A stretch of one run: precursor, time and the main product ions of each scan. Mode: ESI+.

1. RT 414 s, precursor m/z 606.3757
strong (>30%): 606.3776 570.8661 570.3630
medium (5-30%): 571.3672 569.8262 551.2750 466.0288 377.2109 337.2042 336.1331 293.2019 175.1488 151.0708 120.0460

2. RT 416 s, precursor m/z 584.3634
strong (>30%): 584.3612 548.3521
medium (5-30%): 549.8530 549.3516 548.8546 548.7711 528.6591 508.7611 370.8593 308.2275 302.1553 301.1418 214.0465 197.1333

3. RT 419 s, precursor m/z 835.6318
strong (>30%): 429.3110
medium (5-30%): 447.3216 431.3241 430.3139
weak (<5%): 448.3275 427.2960

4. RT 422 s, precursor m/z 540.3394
strong (>30%): 540.3370
medium (5-30%): 511.3380 504.8375 444.2276 429.7208 389.2557 361.3734 344.9921 303.1416 302.1465 301.1407 263.1261 198.9731 118.0679

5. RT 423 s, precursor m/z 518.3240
strong (>30%): 518.3233
medium (5-30%): 499.2819 489.8156 489.3267 482.3188 376.2231 375.2048 250.1129 240.0949 239.0996 203.1428 173.1299 159.0636 107.0899

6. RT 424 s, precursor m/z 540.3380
strong (>30%): 540.3389 498.3616 497.3556 301.1407
medium (5-30%): 537.3428 513.3499 511.3269 504.8332 504.3242 361.1733 254.9749 230.1308 185.1484 146.0576

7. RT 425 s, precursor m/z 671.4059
strong (>30%): 583.8928 583.3913
medium (5-30%): 671.4106 584.8981 584.3937 131.0735
weak (<5%): 668.9027 633.2938 627.3129 583.3270 581.4016 581.3644 141.0203 99.0802

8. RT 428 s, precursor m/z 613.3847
strong (>30%): 613.3813 577.8745 577.3752
medium (5-30%): 611.3544 578.3747 341.2014 340.2888 333.2328 301.1420 131.0663
weak (<5%): 578.8696 514.9769 479.7800 450.8295

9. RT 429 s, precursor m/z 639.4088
strong (>30%): 639.4050
medium (5-30%): 637.3873 636.8991 636.3996 635.8966 635.2466 635.2065 606.8883 600.3851 599.8855 365.1352 357.2307 339.2163 91.0534

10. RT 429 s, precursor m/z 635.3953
strong (>30%): 635.3981 599.8821 599.3849
medium (5-30%): 600.3865 599.4673 497.3541 487.1365 349.2249 340.2008 339.2201 335.1861 301.1412 291.2375 180.0633

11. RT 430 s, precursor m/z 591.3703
strong (>30%): 591.3702 555.8605 555.3580
medium (5-30%): 588.3226 587.8350 556.8605 556.3655 399.2216 355.2692 313.2135 301.1523 291.2277 259.1471 221.1517

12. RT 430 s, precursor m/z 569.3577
strong (>30%): 569.3568 533.8480 533.3472
medium (5-30%): 567.3441 540.8598 534.4158 534.3397 342.1729 323.2463 301.1392 291.2261 191.1774 131.0706 103.0754

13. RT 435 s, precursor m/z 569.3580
strong (>30%): 569.3588
medium (5-30%): 540.8577 533.3548
weak (<5%): 541.3609 540.3501 535.3068 533.8527 427.0368 419.2248 346.2735 225.2261 175.1347 133.1067 117.0884

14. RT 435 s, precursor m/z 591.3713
strong (>30%): 591.3707
medium (5-30%): 589.3930 563.3677 562.3657 455.3326 357.2251 339.2159 311.2481 191.1021 175.0730 153.0783 151.0741
weak (<5%): 579.3241 393.6558

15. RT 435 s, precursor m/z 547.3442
strong (>30%): 547.3431
medium (5-30%): 518.3416 511.8359
weak (<5%): 545.3533 491.2887 435.2398 375.1959 360.1187 193.0923 179.0905 123.1190 109.1153 97.0631 79.0642

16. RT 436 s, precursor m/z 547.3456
strong (>30%): 547.3442
medium (5-30%): 518.8410 518.3325 345.2332 301.1458
weak (<5%): 545.3731 512.3315 375.1992 353.6519 318.1630 208.1398 167.0618 166.0614 117.0932

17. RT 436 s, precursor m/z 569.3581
strong (>30%): 569.3575
medium (5-30%): 540.3560 533.3471 117.0911
weak (<5%): 533.8315 419.2245 373.2261 322.8672 303.1352 302.1384 293.2018 291.2317 195.1169 88.0471

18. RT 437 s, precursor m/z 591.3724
strong (>30%): 591.3701
medium (5-30%): 562.8661 562.3697 555.8666 555.3577 456.3389 455.3287 370.8742 357.2311 321.2083 316.1901 301.1460 117.0875 79.0642

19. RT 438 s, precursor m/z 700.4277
strong (>30%): 613.4178 612.9140 612.4117
medium (5-30%): 700.4262 613.9229 117.0911
weak (<5%): 697.9270 697.4385 598.7194 535.0497 406.2507 373.2234 288.7762 177.1115

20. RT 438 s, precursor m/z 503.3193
strong (>30%): 503.3180 467.8076 467.3070
medium (5-30%): 487.3775 484.9623 467.3683 327.1788 320.7597 203.0666 158.0197 153.0735 146.0430 133.1101 123.0838

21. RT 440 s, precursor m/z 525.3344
strong (>30%): 525.3320
medium (5-30%): 496.3329 482.3716 481.3658 441.7959 331.1815 309.0309 202.1013 184.0814
weak (<5%): 453.2133 425.1417 378.0336 330.8716 194.1009

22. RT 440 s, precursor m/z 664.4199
strong (>30%): 664.4186
medium (5-30%): 661.4271 629.9086 629.4091 628.9095 628.5059 628.4071 618.5279 583.3945 357.2232 343.2141 159.1163 137.1101 131.0706

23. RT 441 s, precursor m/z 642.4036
strong (>30%): 642.4053 606.3933
medium (5-30%): 640.4098 639.4062 607.9082 607.3967 606.8986 434.0911 424.8096 346.2705 344.2313 343.2218 340.2080 131.0705

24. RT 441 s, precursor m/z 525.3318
strong (>30%): 525.3307
medium (5-30%): 496.3251 489.3257 481.3665 389.2551 184.0744
weak (<5%): 517.9359 489.8209 391.2495 330.0656 323.8794 319.1952 291.2205 205.0768

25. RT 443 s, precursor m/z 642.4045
strong (>30%): 642.4052
medium (5-30%): 640.4147 639.4133 613.3949 607.3876 606.8876 606.3939 469.3686 347.2115 346.2673 343.2222 279.2272 196.1319 143.0791

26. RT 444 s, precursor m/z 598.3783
strong (>30%): 598.3793 562.8670 562.3684
medium (5-30%): 596.3864 595.3902 506.4092 474.2697 327.2317 322.2388 321.1869 310.2068 309.2052 301.1410 239.0822

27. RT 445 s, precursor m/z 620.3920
strong (>30%): 620.3896
medium (5-30%): 591.3843 585.3824 584.8774 584.3766 540.0095 477.9968 476.0032 413.9778 393.9728 355.2013 346.2675 321.2383 133.0894

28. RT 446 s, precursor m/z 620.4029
strong (>30%): 620.4016
medium (5-30%): 591.9067 591.8984 591.4018 584.8973 584.3931 558.0360 541.0186 540.0184 455.9954 413.9821 393.9742 321.2412
weak (<5%): 119.0914

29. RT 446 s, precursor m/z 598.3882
strong (>30%): 598.3894
medium (5-30%): 569.8988 569.3846 562.8773 562.3784 301.1437 297.2458 276.8694 177.1120
weak (<5%): 362.2009 333.2540 309.2072 307.0818 186.1264

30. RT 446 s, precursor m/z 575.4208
strong (>30%): 575.4203
medium (5-30%): 540.8613 540.3665
weak (<5%): 547.3787 540.4299 518.6685 318.1712 301.1477 295.2388 292.9002 231.1318 175.1365 108.0896 99.0818

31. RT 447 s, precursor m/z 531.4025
strong (>30%): 531.4022
medium (5-30%): 496.3463
weak (<5%): 497.3466 496.8513 478.0630 442.3777 401.3257 273.1763 232.1537 230.1256 229.0773 218.9466 161.1411 131.0784

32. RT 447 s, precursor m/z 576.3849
strong (>30%): 576.3829
medium (5-30%): 547.3862 541.3755 540.3698 301.1471
weak (<5%): 487.8140 425.2406 422.2535 402.0748 317.1673 268.9555 264.0098 177.0508 103.0402

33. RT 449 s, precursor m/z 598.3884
strong (>30%): 598.3879
weak (<5%): 570.3815 569.8868 569.3831 562.8864 562.3751 361.1844 321.2491 301.1457 298.2416 233.1779 117.0919 103.0392 87.0477

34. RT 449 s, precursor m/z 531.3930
strong (>30%): 531.3939
medium (5-30%): 496.8372 496.3372
weak (<5%): 529.3545 528.6619 496.8937 468.3127 376.6989 357.2592 259.1411 188.8536 165.0917 163.1663 158.9670

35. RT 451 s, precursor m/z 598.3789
strong (>30%): 598.3783
medium (5-30%): 569.3712
weak (<5%): 595.4459 595.3585 570.3813 569.8854 563.3673 562.3643 542.7755 464.8107 428.1762 321.2394 303.1439 249.0764

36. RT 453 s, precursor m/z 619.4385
strong (>30%): 619.4376
medium (5-30%): 558.0236 540.0063 477.9948 333.2373 311.2515
weak (<5%): 617.4340 584.3752 455.9878 428.5255 413.9803 393.9685 331.9624 300.8807

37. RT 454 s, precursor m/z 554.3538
strong (>30%): 554.3537
medium (5-30%): 525.8521 525.3520 518.8282 389.2532 309.2431 283.1693 197.0828 87.0428
weak (<5%): 552.3940 494.9828 301.9155 268.1931 244.0200

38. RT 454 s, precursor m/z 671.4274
strong (>30%): 671.4271 635.9212 635.4122
medium (5-30%): 669.4123 668.4028 654.4349 642.4375 636.9204 636.4121 492.7871 323.7150 255.1589 133.0920 131.0717

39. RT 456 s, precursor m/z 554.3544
strong (>30%): 554.3544
medium (5-30%): 526.3536 525.8544 525.3567 493.9877 389.2156
weak (<5%): 481.1582 380.3805 311.1530 300.9164 263.1956 165.0412 142.9418 117.0506

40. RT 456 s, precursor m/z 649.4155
strong (>30%): 649.4135 613.4059
medium (5-30%): 647.3508 646.4000 614.4093 613.9036 464.8118 315.1930 300.1465 277.2263 257.1896 205.0802 179.1817 99.0943

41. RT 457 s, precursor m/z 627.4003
strong (>30%): 627.3990 591.3864
medium (5-30%): 625.0209 624.3729 592.8947 592.3838 591.8943 567.7001 562.3714 275.1963 252.1294 240.9214 175.1481 117.0914

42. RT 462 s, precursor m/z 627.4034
strong (>30%): 627.4016
medium (5-30%): 598.3990
weak (<5%): 625.3831 624.3895 598.8978 551.4356 419.2294 361.1867 348.2888 331.2274 301.1413 240.9281 117.0906 87.0492

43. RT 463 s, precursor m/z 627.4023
strong (>30%): 627.4021
medium (5-30%): 598.3890
weak (<5%): 624.3780 599.5193 599.4042 598.9068 591.3923 348.2902 303.1404 301.1394 289.1420 164.9289 131.0851 117.0921

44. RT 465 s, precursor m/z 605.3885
strong (>30%): 605.3883
medium (5-30%): 576.3832 165.0893
weak (<5%): 603.3387 577.8818 576.8823 433.2382 404.0569 331.2243 323.1991 317.1559 305.2445 108.0865 99.0804

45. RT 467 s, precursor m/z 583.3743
strong (>30%): 583.3755
medium (5-30%): 555.3893 554.8768 554.3602 547.3710 146.0628
weak (<5%): 528.6663 488.6784 361.2184 338.8861 301.1397 285.1901 101.0611 85.1118

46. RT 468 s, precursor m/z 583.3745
strong (>30%): 583.3741
medium (5-30%): 554.3729 331.1733 301.1443 117.0930
weak (<5%): 581.3462 580.3558 555.8776 554.8939 534.5815 528.3391 360.8659 280.9156 143.9105

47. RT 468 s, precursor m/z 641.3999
strong (>30%): 641.3940 605.8865 605.3917
medium (5-30%): 613.3281 612.8998 612.3959 606.3943 605.3245 485.1775 472.8170 385.1597 327.2188 293.2087 103.0753

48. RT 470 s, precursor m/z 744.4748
strong (>30%): 744.4722
medium (5-30%): 265.1523 233.1717 133.0873 117.0916 99.0806
weak (<5%): 708.4545 605.3929 543.3456 474.8421 389.2726 137.1078 113.9631 87.0446

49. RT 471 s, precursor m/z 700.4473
strong (>30%): 700.4483
medium (5-30%): 671.4505
weak (<5%): 687.5013 664.4246 632.7138 516.7830 373.2348 333.1490 259.8034 137.1054 133.0941 118.1010 117.0908 108.0836

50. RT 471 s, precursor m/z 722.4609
strong (>30%): 722.4595
weak (<5%): 718.8069 693.9525 693.4543 671.4272 544.1473 410.7592 403.8305 332.3884 233.1820 215.1650 166.0896 157.1214 137.1054

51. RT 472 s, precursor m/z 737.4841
strong (>30%): 737.4808
medium (5-30%): 734.9788 734.4487 120.0799 116.0708 99.0822
weak (<5%): 581.3633 450.8366 361.8983 346.2713 292.2188 263.1436 98.0637 81.0693

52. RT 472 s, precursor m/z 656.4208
strong (>30%): 656.4215
medium (5-30%): 627.9154 87.0452
weak (<5%): 651.3989 627.4153 620.8983 596.0717 396.2283 331.2157 214.1512 185.1375 177.1133 115.0815 108.0858

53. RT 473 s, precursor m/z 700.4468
strong (>30%): 700.4471
medium (5-30%): 117.0920
weak (<5%): 671.9453 671.4446 664.4372 429.2815 391.1935 373.2312 333.1527 327.2255 283.1759 226.9534 177.8189 175.1366

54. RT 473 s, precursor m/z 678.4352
strong (>30%): 678.4346
weak (<5%): 650.9355 650.5349 650.4385 649.4471 642.4138 621.4042 609.4993 463.2639 405.2034 351.2490 289.1267 157.1259 117.0947

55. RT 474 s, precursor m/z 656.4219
strong (>30%): 656.4210
weak (<5%): 628.4208 627.9678 627.9167 627.4132 620.4174 578.9905 430.2812 378.3306 361.1840 175.1323 117.0906 99.0804 84.0896

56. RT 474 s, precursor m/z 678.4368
strong (>30%): 678.4341
medium (5-30%): 649.4271
weak (<5%): 675.4344 650.4298 649.9302 379.2991 373.2373 352.2531 351.2543 331.2157 213.0067 157.1274 103.0401 87.0429

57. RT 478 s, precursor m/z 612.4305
strong (>30%): 595.3409 589.3124 552.3754 545.3645 527.8062 497.3038 399.2539 366.0973 313.2106 303.2430 243.1289 233.1348 217.0933 158.9645

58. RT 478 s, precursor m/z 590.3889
strong (>30%): 590.3835 555.3770 554.8790 554.3754
medium (5-30%): 534.6976 504.8376 411.3633 347.1923 326.0511 321.2408 285.1292 175.1413 119.0909 87.0456

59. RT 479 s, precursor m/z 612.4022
strong (>30%): 612.4020
medium (5-30%): 584.3887 583.9090 583.3965 301.1417
weak (<5%): 570.3705 557.6987 552.0279 467.2834 343.2142 157.1260 154.1742 101.0261 95.0642

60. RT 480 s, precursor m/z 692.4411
strong (>30%): 692.4399 690.4359
medium (5-30%): 676.4457 657.4246 656.9341 656.4670 656.4241 653.4652 630.0806 421.1020 251.1038 233.1862 132.0747 131.0690

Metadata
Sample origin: Mus musculus
MS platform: maXis
Method: C18 reverse phase, positive ESI LC-MS/MS
Time: day after treatment: d17
Treatment: pHMO in drinking water
Treatment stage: Post-treatment
Material: feces
Tags: Metabolomics
